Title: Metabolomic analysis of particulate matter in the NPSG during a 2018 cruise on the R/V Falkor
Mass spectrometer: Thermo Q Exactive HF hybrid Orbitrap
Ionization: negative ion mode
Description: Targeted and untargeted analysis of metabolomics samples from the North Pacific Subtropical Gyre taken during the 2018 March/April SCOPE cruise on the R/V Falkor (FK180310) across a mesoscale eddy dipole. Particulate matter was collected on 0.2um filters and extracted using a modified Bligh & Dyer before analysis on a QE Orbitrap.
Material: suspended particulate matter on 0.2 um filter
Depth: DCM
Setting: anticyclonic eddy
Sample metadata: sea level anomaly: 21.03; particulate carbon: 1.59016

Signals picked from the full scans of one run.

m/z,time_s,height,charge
247.082,349,1.3e5,-
151.039,349,1.3e5,-
215.129,349,1.2e5,-
65.013,350,3.4e5,-
293.125,350,1.7e5,-
271.119,351,3.2e5,-
307.140,351,2.9e5,-
227.347,351,1.7e5,-
205.108,351,1.3e5,-
313.130,351,1.0e5,-
305.161,351,1.0e5,-
267.074,351,8.1e4,-
407.193,352,1.2e5,-
235.119,353,4.3e5,-
278.133,353,2.4e5,-
363.166,353,2.1e5,-
167.071,354,1.5e5,-
61.009,355,1.9e5,-
293.161,355,1.6e5,-
345.156,355,1.6e5,-
325.185,355,1.4e5,-
229.072,355,1.3e5,-
183.102,355,1.2e5,-
145.086,355,9.2e4,-
301.166,356,1.2e5,-
102.055,356,1.2e5,-
125.899,356,9.4e4,-
139.016,357,1.6e5,-
191.056,357,8.6e4,-
60.957,358,2.8e5,-
162.041,358,1.6e5,-
153.091,358,1.3e5,-
151.062,358,1.8e5,-
123.044,358,1.3e5,-
117.055,359,1.6e5,-
158.007,359,1.4e5,-
61.027,360,2.6e5,-
331.000,361,1.5e5,-
64.000,361,1.3e5,-
107.024,361,1.3e5,-
403.198,361,9.9e4,-
113.023,361,8.7e4,-
72.008,361,8.4e4,-
60.975,362,2.4e5,-
194.905,362,1.9e5,-
231.124,362,1.6e5,-
147.066,363,1.5e5,-
111.055,364,2.0e5,-
65.013,364,1.2e5,-
199.061,364,1.2e5,-
186.078,364,1.2e5,-
80.916,364,9.3e4,-
239.092,364,9.1e4,-
61.008,366,2.0e5,-
60.978,366,1.6e5,-
215.129,366,1.2e5,-
143.107,368,4.1e5,-
301.166,368,1.3e5,-
154.947,368,3.6e5,-
115.003,368,1.1e5,-
359.172,368,9.7e4,-
449.240,368,8.9e4,-
161.081,369,6.8e5,-
361.151,369,9.4e4,-
60.870,370,4.3e5,-
143.070,370,4.3e5,-
243.087,370,1.9e5,-
245.139,370,1.8e5,-
170.996,370,9.7e4,-
287.150,370,8.8e4,-
199.134,371,1.8e5,-
167.071,371,1.4e5,-
150.055,371,1.3e5,-
119.034,371,1.2e5,-
138.019,371,9.6e4,-
60.974,372,2.1e5,-
319.140,372,1.8e5,-
115.075,373,4.7e5,-
562.875,373,1.8e5,-
61.004,373,1.8e5,-
96.008,373,1.8e5,-
61.027,374,2.9e5,-
127.075,374,1.5e5,-
136.039,374,1.3e5,-
156.942,375,1.5e5,-
290.133,375,1.4e5,-
331.140,376,2.0e5,-
139.075,376,1.2e5,-
60.869,377,4.6e5,-
166.054,378,6.8e5,-
105.045,378,3.6e5,-
150.066,378,2.3e5,-
111.019,378,1.5e5,-
148.051,378,3.1e5,-
349.187,378,1.4e5,-
157.015,378,1.4e5,-
93.008,378,1.3e5,-
321.156,378,1.2e5,-
239.140,378,1.1e5,-
325.185,379,9.1e4,-
114.935,380,5.4e5,-
120.056,380,3.3e5,-
65.997,380,3.2e5,-
110.035,380,2.1e5,-
96.959,380,1.1e5,-
124.050,380,1.1e5,-
197.081,381,1.1e5,-
61.001,382,5.2e5,-
115.003,382,1.1e5,-
186.078,383,2.4e5,-
111.055,383,2.4e5,-
95.024,383,1.8e5,-
162.067,383,1.5e5,-
166.050,383,1.4e5,-
169.086,383,1.4e5,-
121.065,383,1.0e5,-
119.034,383,9.8e4,-
82.029,384,3.6e5,-
227.342,384,2.2e5,-
61.009,384,1.9e5,-
114.019,384,1.8e5,-
137.035,384,1.1e5,-
99.019,385,2.4e5,-
122.035,385,2.0e5,-
74.024,385,1.6e5,-
225.113,385,1.4e5,-
180.958,385,9.6e4,-
560.876,386,3.3e5,-
80.916,386,1.2e5,-
185.118,387,1.2e5,-
331.177,388,1.7e5,-
562.875,388,1.4e5,-
111.044,388,1.6e5,-
127.039,389,4.1e5,-
140.965,389,2.3e5,-
105.935,389,1.5e5,-
280.983,389,1.3e5,-
122.060,389,9.2e4,-
96.959,389,8.8e4,-
60.974,390,2.1e5,-
227.340,390,1.9e5,-
61.010,391,1.7e5,-
170.996,391,1.1e5,-
336.328,391,1.0e5,-
227.092,392,1.7e5,-
199.133,392,1.2e5,-
261.135,393,1.3e5,-
285.135,393,1.2e5,-
189.040,393,1.2e5,-
231.124,393,1.2e5,-
345.156,394,1.4e5,-
293.125,394,1.1e5,-
227.345,395,1.9e5,-
83.049,396,1.9e5,-
134.981,396,1.3e5,-
122.060,396,1.1e5,-
119.034,396,1.1e5,-
125.060,397,1.3e5,-
373.187,397,1.2e5,-
92.024,397,6.9e5,-
82.040,397,6.2e5,-
68.013,397,5.9e5,-
82.029,397,5.4e5,-
148.051,397,5.3e5,-
136.051,397,5.2e5,-
131.035,397,4.7e5,-
163.062,397,4.5e5,-
121.051,397,4.4e5,-
123.055,397,4.3e5,-
157.051,397,4.1e5,-
118.040,397,3.9e5,-
189.077,397,3.8e5,-
150.066,397,3.4e5,-
186.078,397,3.2e5,-
133.051,397,2.9e5,-
263.114,397,2.9e5,-
147.066,397,2.1e5,-
146.071,397,2.1e5,-
111.019,397,1.8e5,-
225.113,397,1.2e5,-
113.023,398,1.4e5,-
255.088,398,1.1e5,-
114.935,399,5.7e5,-
187.097,399,3.6e5,-
64.000,399,1.5e5,-
229.072,399,1.3e5,-
61.005,399,1.3e5,-
311.169,400,1.4e5,-
239.140,400,1.0e5,-
405.214,400,1.0e5,-
138.019,400,9.8e4,-
133.015,401,3.6e5,-
100.039,401,9.0e4,-
107.024,402,2.6e5,-
190.022,402,2.4e5,-
138.066,402,1.6e5,-
93.008,402,1.3e5,-
102.055,402,1.2e5,-
243.160,402,9.3e4,-
121.065,402,9.2e4,-
